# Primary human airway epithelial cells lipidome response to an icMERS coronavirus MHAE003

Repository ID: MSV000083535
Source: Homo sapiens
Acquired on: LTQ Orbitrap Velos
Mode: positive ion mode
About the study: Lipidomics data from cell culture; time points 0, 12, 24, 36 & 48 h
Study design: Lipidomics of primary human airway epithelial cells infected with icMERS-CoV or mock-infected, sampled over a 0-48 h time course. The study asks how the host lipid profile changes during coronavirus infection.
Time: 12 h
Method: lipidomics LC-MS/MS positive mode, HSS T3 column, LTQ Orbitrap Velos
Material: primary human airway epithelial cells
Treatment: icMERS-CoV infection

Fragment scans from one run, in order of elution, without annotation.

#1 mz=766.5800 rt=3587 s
350.3199 [3], 364.3924 [36], 365.2704 [5], 390.4313 [37], 404.4573 [100], 405.4042 [6], 574.9501 [4], 584.7548 [5]
585.7611 [11], 586.7828 [33], 588.9235 [3], 603.8679 [5], 604.9882 [6], 606.7736 [3], 607.9349 [3], 625.7933 [8]
663.7645 [6], 665.5841 [4], 707.8292 [15], 723.7240 [10], 748.8558 [50], 749.7980 [11]

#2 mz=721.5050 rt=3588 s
184.1367 [100], 184.8345 [7], 336.8436 [2], 435.5254 [15], 487.8550 [8], 493.3944 [6], 502.0205 [3], 543.9287 [4]
580.7313 [21], 609.6763 [10], 663.6085 [43], 673.0964 [4], 676.9253 [10], 684.1760 [4], 703.9574 [12], 704.7887 [7]
712.3059 [36]

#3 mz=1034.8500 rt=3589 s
339.3842 [31], 403.9117 [18], 408.3597 [30], 431.4785 [36], 497.5989 [29], 501.5286 [16], 539.6317 [20], 575.6900 [14]
641.9158 [15], 655.9362 [16], 696.6632 [22], 699.9610 [16], 724.8572 [15], 760.9742 [33], 762.0648 [15], 771.0846 [19]
802.9490 [22], 896.2949 [16], 913.8170 [18], 947.1642 [21], 989.2134 [35], 1017.2194 [100]

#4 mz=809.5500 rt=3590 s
106.9279 [3], 123.1178 [5], 146.9816 [31], 160.0967 [25], 165.0642 [3], 184.0733 [37], 256.9844 [3], 258.3078 [4]
365.3413 [13], 366.3456 [11], 368.3517 [35], 438.4294 [4], 447.4716 [4], 495.2410 [5], 528.6202 [4], 551.3052 [11]
568.3710 [4], 604.6039 [7], 626.5851 [100], 733.6039 [5], 750.5787 [55], 769.1650 [3]

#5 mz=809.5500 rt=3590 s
440.6571 [10], 626.8360 [6], 733.8243 [19], 749.8538 [4], 750.8241 [100], 751.8904 [2], 791.1952 [2], 792.0325 [7]

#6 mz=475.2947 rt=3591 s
363.3800 [11], 417.6561 [4], 419.3888 [100], 456.7230 [3]

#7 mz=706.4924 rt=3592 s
184.1716 [79], 367.4219 [3], 564.8589 [6], 565.7360 [10], 579.6660 [2], 607.7736 [2], 643.8895 [3], 648.7805 [7]
649.7473 [2], 650.8202 [4], 661.8613 [3], 663.6688 [100], 664.6879 [4], 674.8767 [2], 687.8788 [16], 688.9268 [26]
689.9386 [8]

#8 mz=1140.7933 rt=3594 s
427.7355 [7], 443.0341 [14], 444.0192 [8], 518.3667 [3], 553.6954 [3], 588.6207 [3], 606.0376 [3], 654.8724 [100]
727.3782 [8], 762.5811 [9], 803.3046 [19], 866.8193 [19], 919.2168 [6], 925.4871 [12], 979.0951 [14], 1039.1665 [21]
1060.0796 [22], 1082.1594 [13], 1099.3265 [5], 1109.3087 [4], 1123.0981 [19], 1129.0851 [11]

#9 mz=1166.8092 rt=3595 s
545.4127 [8], 582.4623 [7], 662.0161 [14], 662.8044 [16], 663.7477 [26], 680.8464 [100], 746.8472 [13], 797.1127 [12]
843.0201 [17], 897.0420 [8], 905.7104 [15], 947.0992 [19], 966.9141 [21], 970.2526 [15], 1005.1512 [31], 1025.0771 [8]
1026.2249 [38], 1078.0353 [21], 1131.5974 [23], 1133.2301 [16], 1134.9788 [7], 1149.1991 [79]

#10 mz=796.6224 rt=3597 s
184.1461 [100], 480.5789 [2], 528.5475 [2], 556.5457 [11], 655.7345 [67], 656.5078 [3]

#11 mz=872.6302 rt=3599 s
184.1725 [3], 210.2352 [100], 309.3585 [58], 617.7141 [3], 685.8705 [5], 687.2505 [5], 687.8591 [94], 688.6453 [5]
760.1914 [3], 812.9178 [5], 814.7292 [31], 828.1073 [2], 836.7346 [3], 842.1389 [2], 855.0898 [7], 855.9623 [3]

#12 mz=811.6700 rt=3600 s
184.1637 [100], 184.9005 [7], 628.8871 [6], 670.8286 [8], 751.8787 [6], 752.7980 [40], 793.9036 [22]

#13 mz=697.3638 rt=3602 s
324.3091 [4], 340.1788 [32], 340.8204 [4], 566.8911 [3], 678.8928 [5], 680.4067 [100]

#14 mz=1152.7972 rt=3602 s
248.2056 [38], 370.2700 [26], 489.8973 [48], 509.5392 [39], 551.5575 [45], 566.6233 [89], 619.4685 [17], 626.5479 [19]
666.8579 [34], 668.0925 [43], 699.8323 [40], 734.2391 [68], 787.8279 [31], 821.9899 [17], 887.8168 [57], 937.0657 [67]
962.4807 [42], 1042.3008 [29], 1065.5758 [31], 1073.5768 [100], 1095.2034 [43], 1122.0975 [18]

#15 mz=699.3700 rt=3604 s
306.7092 [4], 340.2697 [14], 341.2578 [14], 342.2260 [18], 517.7879 [3], 552.7408 [2], 567.9718 [8], 568.8926 [16]
597.1914 [3], 635.9626 [4], 642.9268 [3], 680.1214 [5], 681.2709 [20], 682.0312 [19], 682.6437 [100]

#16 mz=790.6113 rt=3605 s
124.9994 [2], 184.0733 [100], 185.0770 [29], 186.0776 [21], 187.0815 [2], 264.2685 [4]

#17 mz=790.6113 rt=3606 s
184.1753 [18], 185.1502 [7], 186.1633 [6], 605.8855 [11], 606.8098 [100], 607.5125 [6], 611.8662 [5], 629.8983 [3]

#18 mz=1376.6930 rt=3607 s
413.4667 [19], 483.5706 [8], 511.7170 [22], 579.7981 [33], 611.8442 [15], 685.6367 [37], 752.5360 [16], 794.4949 [26]
814.9662 [39], 843.7997 [15], 911.1327 [35], 981.1128 [100], 997.0712 [16], 1011.3184 [42], 1014.0835 [9], 1024.7957 [11]
1268.5502 [20], 1283.0797 [21], 1299.7479 [51], 1300.3986 [16], 1316.5078 [42], 1318.0094 [9]

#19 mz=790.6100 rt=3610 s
184.1028 [37], 185.1674 [10], 186.1419 [2], 605.7399 [100], 606.7027 [2], 610.8701 [2]

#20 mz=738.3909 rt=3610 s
120.9661 [2], 164.0086 [2], 266.2845 [100], 267.2880 [85], 268.2911 [10], 294.3130 [3], 295.3170 [2]

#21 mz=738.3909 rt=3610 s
268.3310 [45], 296.3458 [5], 317.3588 [4], 400.4784 [7], 403.4494 [7], 420.3062 [7], 421.6739 [12], 482.5461 [7]
607.5576 [9], 611.7479 [5], 613.8463 [4], 663.6149 [100], 664.7500 [5], 677.3059 [5], 681.0151 [5], 681.8784 [9]
682.8231 [7], 692.8229 [6], 694.9344 [12], 695.7034 [89], 720.8357 [22], 721.5231 [4]

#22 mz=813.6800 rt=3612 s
184.1562 [100], 185.0069 [13], 715.8622 [2], 754.7924 [10], 755.8910 [14], 796.0297 [15]

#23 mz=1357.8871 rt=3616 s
570.8578 [38], 668.8627 [87], 707.0392 [14], 746.8654 [100], 754.8816 [27], 763.8943 [18], 773.8871 [19], 779.8246 [48]
788.0031 [22], 788.9155 [43], 789.8550 [95], 790.8199 [56], 791.9846 [13], 947.0797 [15], 956.8224 [12], 993.2397 [35]
1067.0688 [36], 1155.2344 [90], 1246.5496 [46], 1251.0245 [26], 1314.2279 [16], 1340.4534 [58]

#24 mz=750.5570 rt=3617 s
120.9654 [7], 121.0024 [6], 144.0074 [5], 164.0098 [11], 178.2170 [5], 179.1989 [5], 184.0732 [100], 185.0770 [27]
186.0775 [11], 239.2097 [6], 245.7312 [6], 287.3105 [6], 361.2749 [8], 435.9837 [6], 493.7664 [5], 495.2531 [7]
587.7060 [6], 612.5208 [5], 649.6041 [8], 680.3330 [6], 707.4986 [12], 708.8564 [6]

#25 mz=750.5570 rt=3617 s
184.1572 [67], 185.0654 [20], 186.2230 [5], 390.3829 [30], 412.4695 [8], 415.4413 [5], 607.7622 [10], 608.9680 [6]
609.7487 [41], 626.8242 [11], 649.3419 [11], 649.9855 [32], 650.9397 [7], 663.7577 [26], 664.9070 [7], 675.0341 [7]
696.7449 [5], 706.0347 [5], 707.7568 [100], 715.9421 [9], 732.1735 [7], 732.8783 [34]

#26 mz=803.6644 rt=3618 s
184.1518 [100], 185.2061 [4], 662.8365 [3], 760.7853 [11], 785.8595 [32]

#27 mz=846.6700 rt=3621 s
95.0857 [4], 104.1074 [5], 125.0005 [3], 146.9807 [9], 184.0735 [100], 184.1692 [6], 189.9417 [3], 246.0894 [7]
260.0665 [3], 265.2521 [5], 271.0440 [3], 274.7994 [4], 278.1617 [3], 634.7941 [4], 661.6085 [37], 753.4571 [3]
787.5589 [11]

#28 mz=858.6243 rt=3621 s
184.1189 [15], 185.1066 [5], 195.2251 [3], 196.1993 [44], 196.8316 [5], 228.0942 [3], 246.1337 [57], 468.3865 [2]
590.5706 [2], 603.6723 [4], 673.8224 [100], 717.8044 [9], 746.2419 [3], 746.8900 [3], 753.9390 [2], 799.0164 [2]
799.9421 [4], 800.8350 [9], 823.0504 [2], 840.0144 [5], 840.9803 [15], 842.0034 [3]

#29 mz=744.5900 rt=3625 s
184.2246 [82], 364.3838 [3], 365.4491 [4], 381.3844 [2], 489.3514 [3], 504.5981 [7], 603.7876 [100], 604.8210 [2]
612.8885 [3], 613.8683 [8], 726.0222 [2], 726.9426 [11]

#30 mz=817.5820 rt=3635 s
146.9819 [4], 156.1381 [5], 164.0076 [2], 179.9825 [3], 184.0733 [100], 185.0770 [28], 186.0778 [22], 187.0809 [6]
373.2417 [8], 441.2083 [2], 633.5793 [2], 677.5480 [6], 759.5353 [4]

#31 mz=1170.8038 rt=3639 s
510.7050 [21], 559.5508 [18], 560.6985 [18], 568.5124 [13], 638.5470 [25], 667.1287 [22], 683.9974 [32], 685.0245 [49]
720.9713 [22], 788.7240 [23], 832.8481 [40], 836.9708 [51], 846.9158 [29], 869.3097 [18], 1009.0466 [66], 1112.2878 [34]
1114.9138 [19], 1123.3278 [14], 1135.4972 [21], 1148.8031 [35], 1153.1548 [100], 1153.9182 [14]

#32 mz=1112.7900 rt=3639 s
308.3542 [28], 500.4261 [23], 520.8264 [38], 526.7418 [23], 536.4882 [54], 552.5390 [49], 625.0242 [31], 647.6211 [31]
753.0432 [23], 770.1266 [25], 771.9622 [21], 799.0393 [32], 873.4702 [35], 977.5996 [23], 989.1830 [37], 999.2634 [20]
1001.3838 [22], 1015.3151 [27], 1055.3320 [43], 1076.4198 [25], 1094.2411 [24], 1095.3075 [100]

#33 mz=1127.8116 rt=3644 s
498.4782 [22], 514.9259 [23], 522.7891 [23], 523.5782 [92], 525.3013 [50], 529.9473 [22], 539.6915 [20], 540.7025 [16]
659.8737 [18], 814.8258 [21], 928.4772 [36], 934.7850 [34], 944.9886 [22], 958.3307 [24], 1017.3252 [24], 1044.2338 [19]
1068.1102 [23], 1071.9581 [20], 1109.4817 [57], 1110.2903 [100], 1111.4445 [25], 1119.3295 [25]

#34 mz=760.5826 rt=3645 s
184.1303 [100], 619.8040 [36], 741.9176 [2], 742.9661 [5]

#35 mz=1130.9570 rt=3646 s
392.3746 [19], 481.9075 [16], 522.4896 [25], 556.7363 [15], 572.5734 [14], 582.4678 [15], 614.7316 [21], 626.8273 [45]
644.8856 [100], 684.6467 [15], 749.8158 [16], 761.9363 [27], 818.9899 [24], 930.4939 [20], 969.0842 [18], 969.9650 [19]
992.0636 [25], 1019.3126 [39], 1047.2469 [23], 1095.4727 [24], 1104.1296 [25], 1113.4563 [40]

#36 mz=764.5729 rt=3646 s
100.1118 [3], 102.1280 [8], 184.0735 [100], 185.0768 [21], 186.0781 [12], 264.2624 [2], 292.2999 [8], 293.3030 [10]
365.3415 [57], 461.2180 [2], 609.3950 [3], 665.4587 [3], 721.5057 [3], 764.5801 [3]

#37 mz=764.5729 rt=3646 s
184.1257 [45], 185.0539 [15], 186.1693 [4], 577.7369 [8], 578.8303 [10], 579.8239 [35], 623.8621 [6], 635.7363 [4]
663.6760 [35], 664.7004 [33], 665.7467 [100], 667.0155 [4], 689.0067 [4], 704.1042 [4], 706.0178 [7], 706.9042 [7]
721.8080 [25], 729.1641 [4], 733.0247 [9], 745.9303 [11], 747.0333 [26], 747.8267 [5]

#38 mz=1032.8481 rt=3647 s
281.2790 [11], 309.3684 [21], 430.5133 [14], 446.4626 [10], 468.7585 [14], 472.5263 [40], 561.7868 [12], 564.8518 [100]
565.8071 [89], 627.9791 [10], 662.8241 [9], 695.0262 [15], 706.7639 [9], 801.1136 [11], 920.9888 [21], 927.9023 [12]
936.1328 [9], 957.0679 [11], 975.1487 [28], 997.2340 [11], 1001.2212 [18], 1015.1365 [87]

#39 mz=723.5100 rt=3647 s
184.0961 [68], 185.1574 [13], 578.7770 [10], 599.7743 [27], 611.7173 [15], 621.8325 [30], 622.6788 [50], 625.8873 [13]
663.0646 [12], 663.9630 [16], 664.7135 [27], 665.8405 [10], 666.9143 [19], 667.7509 [99], 677.8203 [35], 678.6904 [95]
679.6703 [19], 680.6583 [13], 691.8569 [10], 704.8831 [66], 705.8804 [100], 706.6222 [79]

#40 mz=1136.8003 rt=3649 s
236.8399 [11], 272.9955 [7], 292.0005 [8], 522.7780 [28], 534.5713 [16], 630.9193 [12], 632.8846 [55], 650.9537 [100]
680.6158 [20], 684.7538 [21], 685.8087 [8], 813.2113 [69], 816.9041 [8], 826.8494 [25], 842.6794 [15], 907.8951 [36]
973.9131 [49], 975.3160 [40], 986.1486 [25], 1025.2480 [40], 1043.3397 [54], 1075.5128 [7]

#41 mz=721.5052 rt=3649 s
184.1619 [56], 185.1261 [28], 254.3141 [7], 482.7076 [7], 537.7047 [6], 538.7727 [6], 580.6572 [8], 581.8068 [7]
600.9370 [6], 620.7854 [7], 621.7124 [7], 648.0719 [6], 661.6526 [13], 663.7448 [100], 664.8850 [14], 673.9589 [6]
677.5813 [56], 679.9142 [6], 690.9626 [6], 703.6667 [7], 705.0917 [33], 705.7306 [21]

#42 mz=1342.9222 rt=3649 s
337.2132 [20], 572.2159 [9], 601.2655 [10], 628.6935 [15], 650.9744 [14], 688.5138 [33], 745.5544 [18], 769.1693 [22]
817.7648 [12], 893.2256 [21], 1011.2047 [24], 1011.8308 [9], 1015.1055 [8], 1037.0808 [9], 1052.3101 [92], 1196.4933 [15]
1250.7916 [13], 1304.6890 [25], 1312.1423 [16], 1316.8104 [100], 1325.4775 [64], 1326.2100 [31]

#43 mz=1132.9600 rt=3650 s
310.7337 [2], 509.1504 [3], 515.9409 [2], 527.1582 [4], 551.4750 [2], 577.6382 [2], 625.9779 [2], 634.5561 [2]
808.6625 [4], 814.4763 [2], 857.6633 [2], 970.7165 [100], 971.7153 [20], 986.2642 [2]

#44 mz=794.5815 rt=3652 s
118.0697 [5], 119.0606 [5], 120.9662 [18], 140.0981 [4], 146.9818 [17], 164.0084 [36], 184.0733 [100], 230.7591 [4]
243.7261 [5], 279.2709 [6], 435.8297 [5], 500.0840 [4], 510.3130 [5], 525.8971 [4], 529.5848 [5], 561.9478 [5]
631.5654 [35], 653.5493 [47], 713.6293 [4], 735.5305 [19], 751.5278 [12], 772.1318 [5]

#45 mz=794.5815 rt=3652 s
589.8368 [3], 607.8525 [7], 609.8951 [10], 611.7579 [11], 613.6238 [3], 614.9928 [5], 616.0016 [3], 621.5344 [5]
631.8895 [6], 632.9470 [12], 639.9230 [16], 653.8609 [70], 671.2671 [4], 671.9597 [5], 696.9657 [5], 707.8135 [3]
734.8129 [7], 735.8630 [100], 739.0660 [5], 751.8206 [75], 777.0432 [16], 778.0154 [5]

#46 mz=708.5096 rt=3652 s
95.0856 [3], 168.1551 [2], 184.0734 [44], 185.0772 [10], 337.3116 [3], 338.3090 [3], 432.8840 [3], 475.6928 [2]
495.2661 [32], 551.3284 [75], 553.1037 [2], 607.3914 [100], 608.3871 [2], 631.2891 [2], 663.4548 [80]

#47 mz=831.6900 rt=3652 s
184.1554 [100], 185.1106 [3], 646.8073 [5], 667.9495 [6], 668.9006 [6], 669.8370 [21], 744.7772 [3], 774.0361 [3]
814.0374 [11]

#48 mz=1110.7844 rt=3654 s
448.7303 [9], 481.6938 [49], 498.6537 [53], 528.5309 [46], 534.5147 [35], 552.5089 [66], 606.9353 [32], 625.0414 [48]
643.2017 [11], 714.4656 [21], 728.9886 [62], 771.8812 [28], 826.9232 [100], 949.1000 [24], 956.8373 [48], 959.1737 [49]
1053.2388 [54], 1067.2937 [16], 1068.8560 [84], 1081.1764 [22], 1093.2865 [98]

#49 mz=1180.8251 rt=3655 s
472.0213 [14], 498.5734 [29], 524.5160 [28], 574.5958 [17], 590.5396 [11], 596.9343 [14], 599.3987 [21], 653.7219 [21]
676.7616 [53], 694.9147 [100], 773.9364 [12], 777.9816 [24], 838.9852 [13], 867.3167 [17], 895.8721 [13], 941.0032 [23]
980.9250 [12], 1019.2136 [72], 1120.9742 [11], 1122.0420 [10], 1162.2665 [24], 1163.1036 [53]

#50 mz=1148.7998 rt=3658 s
309.3408 [71], 458.8933 [15], 477.7156 [25], 521.7716 [24], 528.4429 [18], 537.1870 [27], 587.5468 [31], 645.0769 [27]
662.7972 [28], 736.4685 [15], 810.9275 [53], 842.6134 [26], 862.6790 [14], 869.5498 [21], 885.0914 [39], 969.1930 [33]
987.1083 [100], 1037.0151 [45], 1089.4126 [23], 1095.4878 [21], 1130.7887 [40], 1131.5106 [17]

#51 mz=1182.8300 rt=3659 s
499.5599 [24], 554.5682 [34], 579.5017 [20], 580.6603 [25], 679.3875 [22], 694.9620 [46], 695.9381 [44], 696.8740 [81]
768.1649 [28], 774.9674 [24], 788.7856 [40], 859.1328 [84], 887.6265 [19], 927.2438 [21], 1021.1044 [65], 1021.8772 [57]
1071.2140 [22], 1110.3760 [22], 1151.4644 [27], 1165.0369 [100], 1166.0677 [37], 1174.3275 [28]

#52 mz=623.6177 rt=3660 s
92.9992 [14], 95.0858 [21], 114.0788 [15], 172.0435 [16], 264.2691 [44], 266.2621 [18], 282.2799 [59], 283.2800 [23]
296.3324 [33], 297.3438 [17], 300.2911 [76], 300.3281 [22], 301.2928 [36], 310.3099 [25], 369.4457 [22], 486.2541 [18]
511.2624 [34], 546.3394 [16], 567.3240 [33], 604.6478 [43], 605.6489 [100], 607.0557 [17]

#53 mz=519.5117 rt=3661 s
95.0857 [75], 97.1014 [57], 109.1014 [100], 111.1170 [48], 113.0599 [20], 121.1013 [17], 123.1170 [96], 125.1325 [19]
137.0962 [15], 137.1326 [92], 141.0912 [21], 151.1482 [54], 155.1069 [22], 163.1483 [16], 165.1277 [23], 165.1639 [33]
179.1434 [19], 179.1795 [26], 183.1382 [49], 221.1902 [16], 501.5037 [32], 519.5051 [52]

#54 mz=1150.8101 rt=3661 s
389.4782 [30], 499.5393 [37], 500.5314 [24], 546.7268 [38], 562.7842 [29], 563.7352 [34], 568.6450 [28], 590.5774 [47]
661.8396 [39], 812.6808 [40], 827.3413 [33], 853.1310 [32], 856.9045 [37], 882.9415 [33], 977.1669 [24], 1023.3914 [29]
1034.8164 [29], 1039.2812 [99], 1054.4928 [40], 1115.6570 [42], 1119.1263 [76], 1133.2119 [100]

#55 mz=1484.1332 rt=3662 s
364.4496 [14], 392.4087 [36], 393.3677 [3], 486.4944 [4], 589.8481 [10], 613.7560 [12], 730.7830 [60], 736.8916 [3]
754.7455 [100], 755.7748 [8], 780.8500 [8], 977.0033 [17], 981.2020 [16], 1005.2063 [2], 1030.5327 [2]

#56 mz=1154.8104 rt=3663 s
498.4752 [10], 580.6581 [29], 626.9253 [11], 668.2300 [26], 668.8855 [100], 669.5236 [7], 705.2418 [3], 711.0442 [31]
762.4114 [7], 830.7336 [27], 992.5105 [31], 993.1389 [18], 994.7559 [4], 1043.2352 [6], 1044.4410 [7], 1137.0736 [21]
1151.7546 [11]

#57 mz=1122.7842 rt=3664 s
337.8400 [17], 426.7253 [9], 488.8614 [12], 518.7245 [15], 520.5376 [31], 603.4921 [21], 617.8636 [11], 618.8416 [54]
634.9424 [44], 636.9540 [21], 655.8988 [9], 679.6098 [9], 681.9522 [20], 722.8691 [22], 766.7288 [13], 793.1211 [9]
839.9297 [12], 848.6327 [13], 894.8518 [20], 898.0283 [12], 1011.2216 [16], 1105.1704 [100]

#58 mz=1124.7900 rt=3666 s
362.2684 [40], 440.5303 [34], 459.7118 [34], 512.4006 [56], 513.6069 [58], 522.5557 [100], 537.5754 [35], 761.0332 [28]
793.3817 [33], 883.0314 [29], 885.1722 [27], 894.2172 [32], 955.0078 [34], 963.0544 [32], 983.1293 [29], 997.2124 [30]
1013.3048 [59], 1067.3026 [38], 1078.2091 [30], 1095.3038 [30], 1107.3015 [66], 1108.0875 [44]

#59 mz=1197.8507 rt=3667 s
429.7278 [100], 540.6036 [68], 586.8526 [82], 596.5334 [80], 599.6113 [37], 612.7208 [46], 614.6309 [73], 627.7396 [43]
803.6995 [42], 808.8669 [45], 830.9231 [69], 891.0271 [59], 922.0295 [43], 928.3074 [60], 949.6874 [52], 970.1549 [61]
978.2201 [48], 1045.3188 [48], 1060.3883 [47], 1108.2963 [59], 1141.0958 [50], 1181.3317 [50]

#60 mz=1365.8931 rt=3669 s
483.4268 [26], 606.7678 [70], 623.8296 [37], 674.9275 [45], 772.0801 [35], 772.8950 [91], 798.9359 [66], 884.0599 [31]
983.2717 [23], 997.8265 [41], 1026.6975 [37], 1035.8501 [44], 1099.9716 [51], 1119.0466 [31], 1162.7517 [41], 1164.2039 [44]
1308.0659 [34], 1309.3882 [36], 1327.7283 [21], 1332.5919 [100], 1347.5886 [20], 1348.8096 [44]
